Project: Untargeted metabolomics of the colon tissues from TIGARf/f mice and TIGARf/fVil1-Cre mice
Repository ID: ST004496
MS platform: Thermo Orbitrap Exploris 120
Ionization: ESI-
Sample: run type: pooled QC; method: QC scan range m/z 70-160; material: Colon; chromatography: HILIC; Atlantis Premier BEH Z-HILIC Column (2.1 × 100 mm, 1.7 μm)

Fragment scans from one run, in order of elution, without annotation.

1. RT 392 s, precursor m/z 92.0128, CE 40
strong (>30%): 65.015 66.010
medium (5-30%): 69.252 69.694

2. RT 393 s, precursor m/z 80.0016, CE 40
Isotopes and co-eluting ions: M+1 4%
strong (>30%): 80.002
weak (<5%): 69.071 76.076 58.062

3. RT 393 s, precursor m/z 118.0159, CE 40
strong (>30%): 118.016 90.010
medium (5-30%): 100.926 66.010 91.911

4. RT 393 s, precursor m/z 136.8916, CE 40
strong (>30%): 136.892
medium (5-30%): 66.010 101.128

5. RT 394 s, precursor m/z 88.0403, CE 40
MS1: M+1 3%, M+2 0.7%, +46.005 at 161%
strong (>30%): 88.040

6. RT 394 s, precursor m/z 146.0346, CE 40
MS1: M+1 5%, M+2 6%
strong (>30%): 61.988
medium (5-30%): 66.010 146.036
weak (<5%): 118.016 119.024 92.013

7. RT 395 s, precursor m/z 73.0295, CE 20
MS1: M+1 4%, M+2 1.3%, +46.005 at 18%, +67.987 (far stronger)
strong (>30%): 56.986 55.787

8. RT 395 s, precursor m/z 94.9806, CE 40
strong (>30%): 76.970 94.981

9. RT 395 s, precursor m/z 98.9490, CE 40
strong (>30%): 98.949 59.014
weak (<5%): 84.034

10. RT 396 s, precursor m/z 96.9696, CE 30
strong (>30%): 78.959 96.970

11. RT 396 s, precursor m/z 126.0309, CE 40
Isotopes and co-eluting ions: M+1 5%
strong (>30%): 126.031
medium (5-30%): 97.562

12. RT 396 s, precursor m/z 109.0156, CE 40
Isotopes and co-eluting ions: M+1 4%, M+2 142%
strong (>30%): 109.016
medium (5-30%): 99.212

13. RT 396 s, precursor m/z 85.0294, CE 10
strong (>30%): 85.030
medium (5-30%): 57.994

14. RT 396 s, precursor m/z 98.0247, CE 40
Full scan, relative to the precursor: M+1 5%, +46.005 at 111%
strong (>30%): 98.025
medium (5-30%): 78.348 54.767 64.857 84.338 51.485

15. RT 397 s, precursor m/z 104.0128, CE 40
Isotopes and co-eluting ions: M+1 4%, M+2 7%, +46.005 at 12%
strong (>30%): 104.013
medium (5-30%): 54.997 78.017 96.126
weak (<5%): 58.079

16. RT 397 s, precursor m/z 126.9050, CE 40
strong (>30%): 126.905
weak (<5%): 59.014 59.415 90.165 52.086

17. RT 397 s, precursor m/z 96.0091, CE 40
strong (>30%): 96.009
medium (5-30%): 57.010 61.999 60.041

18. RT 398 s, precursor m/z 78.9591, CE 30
strong (>30%): 78.959
medium (5-30%): 73.318 69.263

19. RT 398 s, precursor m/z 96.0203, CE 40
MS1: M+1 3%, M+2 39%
strong (>30%): 96.020
weak (<5%): 85.667 57.146 54.519

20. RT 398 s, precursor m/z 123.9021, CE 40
strong (>30%): 123.902
medium (5-30%): 108.979 65.133 69.459 113.856

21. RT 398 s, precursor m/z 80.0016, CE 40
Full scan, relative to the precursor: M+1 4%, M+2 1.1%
strong (>30%): 80.002

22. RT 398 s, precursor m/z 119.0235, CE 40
strong (>30%): 76.970 66.010 93.021
medium (5-30%): 92.013 94.981 61.988 60.975 101.006 107.915

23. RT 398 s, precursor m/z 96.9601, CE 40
strong (>30%): 96.960 78.959

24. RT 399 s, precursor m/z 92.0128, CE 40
strong (>30%): 65.015 66.010
medium (5-30%): 65.978 54.994

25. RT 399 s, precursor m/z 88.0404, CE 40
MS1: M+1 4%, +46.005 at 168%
strong (>30%): 88.040

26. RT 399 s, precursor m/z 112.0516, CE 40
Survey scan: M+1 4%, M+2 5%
strong (>30%): 103.279

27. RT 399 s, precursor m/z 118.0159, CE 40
strong (>30%): 118.016 90.010
medium (5-30%): 100.926 66.010
weak (<5%): 76.970 109.854

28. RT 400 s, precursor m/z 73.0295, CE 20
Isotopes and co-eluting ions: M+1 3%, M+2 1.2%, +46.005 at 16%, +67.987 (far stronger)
strong (>30%): 54.903 62.503 54.364 62.809

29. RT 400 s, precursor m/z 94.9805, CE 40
strong (>30%): 76.970 94.981
medium (5-30%): 92.278

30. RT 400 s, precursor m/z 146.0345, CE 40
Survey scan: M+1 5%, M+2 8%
strong (>30%): 61.988
medium (5-30%): 66.010 146.036 119.024
weak (<5%): 118.016 92.013

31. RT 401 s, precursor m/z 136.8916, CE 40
strong (>30%): 136.892
medium (5-30%): 124.105 100.040 93.035 99.926 50.048

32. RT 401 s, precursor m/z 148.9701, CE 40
strong (>30%): 61.988 63.993
medium (5-30%): 136.122

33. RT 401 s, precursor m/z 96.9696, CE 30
strong (>30%): 78.959 96.969
medium (5-30%): 78.966 53.034

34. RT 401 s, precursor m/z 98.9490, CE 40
strong (>30%): 98.949 59.014

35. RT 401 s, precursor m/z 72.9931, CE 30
strong (>30%): 73.029
medium (5-30%): 72.993

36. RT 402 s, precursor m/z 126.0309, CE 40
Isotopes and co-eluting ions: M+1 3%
strong (>30%): 126.031
medium (5-30%): 59.940 74.911

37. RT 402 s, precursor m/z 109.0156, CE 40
strong (>30%): 109.016
medium (5-30%): 66.010 57.803 84.896 50.698 61.875

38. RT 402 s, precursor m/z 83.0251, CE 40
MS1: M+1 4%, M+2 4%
strong (>30%): 83.025
weak (<5%): 68.002

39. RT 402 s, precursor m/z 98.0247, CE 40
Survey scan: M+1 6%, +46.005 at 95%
strong (>30%): 98.025
medium (5-30%): 64.990 62.279

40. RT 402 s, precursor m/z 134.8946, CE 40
strong (>30%): 134.895 66.010
medium (5-30%): 108.032 93.021 92.026
weak (<5%): 99.926 104.084 126.838

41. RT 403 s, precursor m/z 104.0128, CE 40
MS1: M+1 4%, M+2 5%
strong (>30%): 104.013
medium (5-30%): 53.817 71.857

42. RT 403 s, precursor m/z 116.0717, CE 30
strong (>30%): 116.072 99.926

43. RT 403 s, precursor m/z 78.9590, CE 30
strong (>30%): 78.959
medium (5-30%): 56.566

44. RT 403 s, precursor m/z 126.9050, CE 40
strong (>30%): 126.905
weak (<5%): 57.319

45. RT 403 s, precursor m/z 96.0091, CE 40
strong (>30%): 96.009
medium (5-30%): 55.167

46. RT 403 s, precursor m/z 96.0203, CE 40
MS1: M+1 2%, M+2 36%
strong (>30%): 96.020
weak (<5%): 66.972 75.970

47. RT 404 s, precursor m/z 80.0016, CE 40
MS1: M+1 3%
strong (>30%): 80.002
weak (<5%): 61.011 52.832

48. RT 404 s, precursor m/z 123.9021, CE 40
strong (>30%): 123.902
medium (5-30%): 54.308

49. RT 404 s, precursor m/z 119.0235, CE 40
strong (>30%): 76.970 66.010 94.981 61.989
medium (5-30%): 93.021 92.013 101.007 60.975

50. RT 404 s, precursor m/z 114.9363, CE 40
strong (>30%): 114.935
medium (5-30%): 97.932 92.608 90.603 59.869 51.357 72.374

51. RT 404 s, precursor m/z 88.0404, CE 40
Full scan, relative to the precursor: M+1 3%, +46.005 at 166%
strong (>30%): 88.040
weak (<5%): 70.614 74.658
